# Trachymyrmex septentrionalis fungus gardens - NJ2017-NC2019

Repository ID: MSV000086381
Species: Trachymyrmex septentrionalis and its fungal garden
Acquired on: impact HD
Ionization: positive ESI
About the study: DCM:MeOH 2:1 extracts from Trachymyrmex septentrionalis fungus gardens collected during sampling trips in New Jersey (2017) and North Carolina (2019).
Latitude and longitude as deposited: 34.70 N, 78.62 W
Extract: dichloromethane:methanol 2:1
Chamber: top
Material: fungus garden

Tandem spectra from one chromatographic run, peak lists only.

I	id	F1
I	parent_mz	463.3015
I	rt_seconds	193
#m/z	相対強度
81.0335	212
109.0691	925
173.0725	249
187.0899	157
215.1239	151
231.1212	170
249.1338	168
283.1537	151
285.1689	164
331.2142	248
393.2708	146
411.2830	265
429.2930	999
430.2996	139

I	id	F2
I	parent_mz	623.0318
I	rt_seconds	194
#m/z	相対強度
289.9294	62
331.9439	112
351.9502	68
393.9629	204
413.9700	129
415.9662	105
455.9817	164
457.9778	60
475.9892	191
477.9857	340
540.0043	873
541.0068	104
558.0145	279
623.0321	999

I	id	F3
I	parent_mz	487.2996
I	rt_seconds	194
#m/z	相対強度
121.0706	44
161.1089	40
173.1101	38
225.1111	42
227.1261	43
241.1090	40
255.1575	41
283.1545	39
410.2081	51
469.2899	48
484.3062	80
485.2522	63
485.3027	55
487.2990	999

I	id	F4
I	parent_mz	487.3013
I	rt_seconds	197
#m/z	相対強度
173.0717	61
191.0853	115
225.1082	120
253.1418	58
255.1568	179
265.1433	51
283.1539	125
284.1599	46
295.1903	62
313.2030	51
409.2645	64
410.2670	50
469.2928	50
487.2997	999

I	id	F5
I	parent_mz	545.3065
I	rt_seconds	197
#m/z	相対強度
125.9913	12
271.1494	11
285.1678	10
289.1316	9
319.1915	18
487.3022	30
503.2607	10
513.2380	13
527.2884	17
531.2623	55
542.3013	19
543.2866	36
543.3264	33
545.3066	999

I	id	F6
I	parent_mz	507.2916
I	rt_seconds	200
#m/z	相対強度
81.0340	173
99.0469	206
161.0340	163
225.1093	469
253.1055	736
277.1439	178
281.1378	182
305.1408	261
311.1140	226
313.1310	999
341.1639	229
343.1781	237
345.1595	183
439.2416	169

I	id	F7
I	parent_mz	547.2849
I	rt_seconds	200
#m/z	相対強度
125.9944	22
187.0513	23
369.1608	47
493.2542	88
497.2518	21
503.2962	39
511.2616	72
529.2755	752
530.2758	201
531.2753	54
544.2937	27
545.2767	133
545.3039	157
547.2857	999

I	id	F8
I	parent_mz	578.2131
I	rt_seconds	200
#m/z	相対強度
150.0291	411
151.0125	91
151.0363	167
152.0446	138
192.0435	999
193.0511	697
194.0553	140
206.0617	250
269.0662	134
312.0751	155
325.0831	149
326.0880	138
328.1057	385
329.1112	95

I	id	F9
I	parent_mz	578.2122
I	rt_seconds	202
#m/z	相対強度
150.0285	567
151.0129	146
151.0358	290
152.0430	222
192.0442	999
193.0509	886
194.0597	266
206.0611	342
269.0662	160
312.0744	303
325.0831	288
326.0909	257
328.1082	497
575.3095	145

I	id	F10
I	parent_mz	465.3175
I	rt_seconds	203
#m/z	相対強度
125.0664	553
157.0750	205
165.1020	278
175.0887	460
265.1438	264
267.1610	325
269.1738	999
270.1768	289
297.2095	322
337.2068	212
393.2691	430
411.2822	295
463.2233	266
463.2644	290

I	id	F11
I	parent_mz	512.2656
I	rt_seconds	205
#m/z	相対強度
125.9910	366
199.1261	245
227.1248	454
253.1447	254
317.2160	272
333.2089	414
335.2278	999
351.2210	551
353.2365	542
369.2336	263
460.2446	371
478.2602	340
496.2672	215
510.2752	220

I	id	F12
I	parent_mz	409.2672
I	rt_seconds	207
#m/z	相対強度
145.0748	246
173.0725	343
191.0855	944
197.1114	369
225.1084	391
252.9968	265
255.1581	519
265.1438	284
283.1543	854
313.2030	413
335.1893	655
391.2572	279
407.0693	999
407.1974	410

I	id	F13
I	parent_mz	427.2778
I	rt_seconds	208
#m/z	相対強度
123.0508	224
145.0742	204
173.0721	235
191.0846	345
213.1079	228
225.1074	744
255.1588	204
283.1554	744
284.1601	159
313.2054	281
353.2004	999
354.2031	268
425.2104	156
425.2433	358

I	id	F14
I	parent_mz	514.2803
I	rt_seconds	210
#m/z	相対強度
125.9923	239
208.0437	302
209.1120	111
211.1281	196
227.1228	108
253.1415	160
317.2121	130
335.2264	999
336.2304	317
353.2383	290
460.2467	181
478.2568	155
496.2672	117
511.2961	102

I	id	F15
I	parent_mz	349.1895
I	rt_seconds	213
#m/z	相対強度
145.0741	97
159.0555	276
161.0348	294
171.0573	82
173.0718	79
187.0891	94
201.0699	999
202.0744	146
213.0710	178
219.0827	99
227.0896	271
265.1442	129
283.1540	157
329.1625	237

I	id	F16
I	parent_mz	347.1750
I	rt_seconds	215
#m/z	相対強度
145.0741	104
159.0553	296
161.0349	272
171.0568	120
185.0731	83
187.0894	95
201.0702	999
202.0734	134
213.0716	152
219.0822	98
227.0888	317
265.1428	100
283.1548	114
329.1640	243

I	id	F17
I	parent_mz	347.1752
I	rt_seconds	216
#m/z	相対強度
145.0748	102
159.0545	340
161.0349	223
171.0565	135
173.0724	102
187.0892	145
201.0703	999
202.0740	101
213.0714	152
219.0834	124
227.0876	345
265.1438	94
283.1537	95
329.1638	205

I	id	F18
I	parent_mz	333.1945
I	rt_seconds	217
#m/z	相対強度
131.0557	68
147.0549	68
147.0896	68
159.0922	48
164.9940	213
165.9985	54
183.0072	81
201.0709	53
269.1742	55
299.0415	999
300.0458	196
314.1630	511
315.1674	73
331.1823	56

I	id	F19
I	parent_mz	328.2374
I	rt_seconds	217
#m/z	相対強度
105.0380	47
107.0530	68
123.0883	45
131.0556	49
138.1022	46
140.9936	43
143.0569	54
157.0741	44
164.9924	317
183.0088	47
184.1104	131
299.0418	999
300.0433	140
314.1653	238

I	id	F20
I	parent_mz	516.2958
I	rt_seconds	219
#m/z	相対強度
125.9924	505
159.0913	57
199.1261	54
208.0436	999
209.0468	80
209.1129	82
213.1443	131
227.1239	90
254.1862	54
319.2306	106
337.2414	558
338.2454	159
462.2608	445
463.2671	133

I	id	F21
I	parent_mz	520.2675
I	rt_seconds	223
#m/z	相対強度
133.0741	26
147.9772	999
148.9812	40
149.9758	34
321.1377	44
337.0974	30
339.1498	103
393.2320	82
411.2442	28
502.2559	65
503.2617	25
517.2711	31
518.2503	132
520.2664	247

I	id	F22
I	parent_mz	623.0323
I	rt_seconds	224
#m/z	相対強度
289.9304	71
329.9482	53
331.9424	135
351.9501	89
393.9633	231
413.9698	142
415.9662	135
455.9821	212
475.9892	202
477.9849	359
540.0038	913
541.0065	110
558.0149	330
623.0319	999

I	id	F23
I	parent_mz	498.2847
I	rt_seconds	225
#m/z	相対強度
125.9923	999
126.9956	41
133.0742	34
145.0743	49
159.0926	90
161.1058	43
211.1272	43
331.0707	37
335.2228	50
337.2415	107
353.2381	62
355.2516	110
480.2711	41
496.2664	68

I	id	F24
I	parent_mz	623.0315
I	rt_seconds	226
#m/z	相対強度
289.9292	48
331.9429	103
351.9498	76
393.9634	188
413.9693	118
415.9660	105
455.9819	166
457.9790	56
475.9899	192
477.9852	348
540.0035	869
541.0057	81
558.0139	272
623.0319	999

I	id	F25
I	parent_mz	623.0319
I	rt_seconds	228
#m/z	相対強度
289.9305	59
331.9421	114
351.9521	81
393.9635	207
413.9708	129
415.9652	121
455.9815	186
457.9795	58
475.9887	208
477.9852	363
540.0040	911
541.0067	98
558.0154	280
623.0319	999

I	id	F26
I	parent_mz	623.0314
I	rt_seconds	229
#m/z	相対強度
289.9293	58
331.9433	114
351.9508	90
393.9631	238
413.9709	158
415.9659	128
455.9825	185
457.9794	55
475.9893	215
477.9852	372
540.0047	971
541.0084	111
558.0154	316
623.0325	999

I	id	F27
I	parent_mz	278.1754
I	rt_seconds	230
#m/z	相対強度
91.0195	557
105.0375	474
117.0390	637
129.0410	305
155.0598	504
178.0541	376
179.0617	422
191.0640	999
192.0689	304
203.0640	333
205.0800	695
218.0910	795
233.1142	828
278.1756	456

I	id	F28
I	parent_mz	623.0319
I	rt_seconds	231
#m/z	相対強度
289.9301	73
331.9430	109
351.9492	92
393.9634	217
413.9698	144
415.9658	139
455.9833	202
457.9775	60
475.9886	224
477.9850	352
540.0035	913
541.0083	109
558.0146	294
623.0316	999

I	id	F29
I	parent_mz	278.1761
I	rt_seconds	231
#m/z	相対強度
91.0197	409
105.0376	540
117.0394	525
155.0593	288
178.0554	211
179.0618	359
191.0640	999
192.0696	223
203.0658	203
204.0725	323
205.0803	415
218.0902	517
233.1146	811
278.1762	325

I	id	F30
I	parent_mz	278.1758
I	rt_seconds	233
#m/z	相対強度
91.0191	590
105.0368	849
117.0394	892
155.0603	519
178.0544	452
179.0612	450
191.0640	965
192.0688	331
203.0662	388
204.0725	325
205.0798	662
218.0894	789
233.1144	999
278.1755	422
